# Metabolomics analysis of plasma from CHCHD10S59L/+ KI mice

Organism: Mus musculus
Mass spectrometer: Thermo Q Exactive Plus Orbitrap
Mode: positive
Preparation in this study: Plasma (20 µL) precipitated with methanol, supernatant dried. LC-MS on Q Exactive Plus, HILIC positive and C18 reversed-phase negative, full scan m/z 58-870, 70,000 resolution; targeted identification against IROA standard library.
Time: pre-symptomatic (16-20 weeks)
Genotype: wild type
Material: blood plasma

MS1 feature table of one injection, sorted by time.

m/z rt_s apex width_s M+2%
102.092 985 3.5e5 91 -
151.097 985 3.1e5 11 -
158.154 986 4.8e5 439 -
154.134 988 1.3e6 5 -
337.666 991 1.3e6 5 -
112.076 991 5.6e5 173 -
114.092 998 4.6e5 15 -
329.669 1006 3.7e5 5 -
363.664 1007 4.1e5 5 -
74.061 1012 5.0e5 13 -
74.061 1017 4.9e5 46 -
175.145 1019 9.6e5 6 -
104.108 1022 1.2e6 1 -
162.113 1022 4.1e5 1 -
184.074 1027 1.2e6 10 -
60.045 1029 5.2e5 54 -
114.092 1030 4.8e5 63 -
336.659 1030 1.4e6 7 -
356.656 1034 3.1e5 5 -
363.664 1035 3.5e5 8 -
104.108 1035 1.0e6 2 -
162.113 1035 4.5e5 2 -
70.066 1038 3.8e5 16 -
303.885 1041 5.2e5 1 -
162.113 1041 5.2e5 2 -
104.108 1041 1.1e6 2 -
223.989 1041 3.6e5 2 -
104.108 1048 2.1e6 1 -
162.113 1048 7.2e5 1 -
303.885 1048 4.8e5 1 -
74.072 1048 4.1e5 1 -
356.656 1052 4.4e5 3 -
329.651 1052 5.1e5 6 -
494.813 1053 8.0e5 3 -
471.797 1053 7.0e5 3 -
453.786 1053 4.4e5 3 -
361.225 1054 3.7e5 2 -
488.824 1054 3.2e5 3 94
470.813 1055 6.5e5 3 -
303.885 1055 1.8e6 5 -
162.113 1055 1.2e6 5 -
258.111 1055 4.5e5 5 -
200.973 1055 4.5e5 5 -
114.067 1055 3.3e5 10 -
223.989 1055 1.1e6 5 -
184.986 1055 9.5e5 4 35
139.988 1055 7.6e5 3 -
186.957 1055 7.0e5 5 -
158.962 1055 5.6e5 5 -
74.072 1055 5.3e5 4 -
170.118 1055 5.3e5 6 -
169.978 1055 5.1e5 5 -
204.124 1055 4.5e5 5 -
144.102 1055 4.2e5 6 -
86.097 1055 3.9e5 5 -
160.134 1055 3.5e5 5 -
143.959 1055 3.2e5 4 -
199.988 1055 3.1e5 5 -
140.996 1055 3.1e5 4 -
139.988 1058 1.2e6 2 -
128.951 1058 8.0e5 5 -
141.984 1058 4.6e5 1 -
113.964 1058 4.6e5 6 -
221.111 1058 4.2e5 6 -
116.972 1058 4.2e5 5 -
102.092 1058 3.5e5 33 -
533.327 1058 3.3e5 1 -
241.130 1061 1.0e6 3 -
120.102 1062 3.9e5 24 -
343.648 1063 3.4e5 5 -
74.061 1064 3.0e5 3 -
246.182 1064 5.4e5 2 -
120.102 1064 3.9e5 1 -
72.082 1066 5.1e5 90 -
83.061 1066 4.2e5 2 -
74.061 1066 3.1e5 1 -
83.061 1067 4.7e5 24 -
242.643 1069 3.2e5 3 -
74.061 1069 3.1e5 2 -
167.013 1070 8.8e5 16 -
125.987 1070 8.5e5 14 -
146.166 1070 6.7e5 3 -
301.638 1071 5.4e5 4 -
114.092 1071 4.4e5 4 -
342.640 1071 3.9e5 3 -
355.013 1071 3.8e5 19 57
84.960 1072 6.0e5 13 -
294.630 1073 5.7e5 3 -
114.092 1074 4.6e5 5 -
179.129 1074 3.2e5 2 -
242.114 1074 1.2e6 2 -
119.090 1075 8.5e5 37 -
104.108 1077 2.3e6 2 -
158.962 1077 5.6e5 3 -
223.989 1077 5.3e5 2 -
170.118 1077 4.5e5 4 -
200.973 1077 3.5e5 2 -
86.097 1077 3.3e5 4 -
184.986 1077 1.1e6 2 -
139.988 1077 8.8e5 1 -
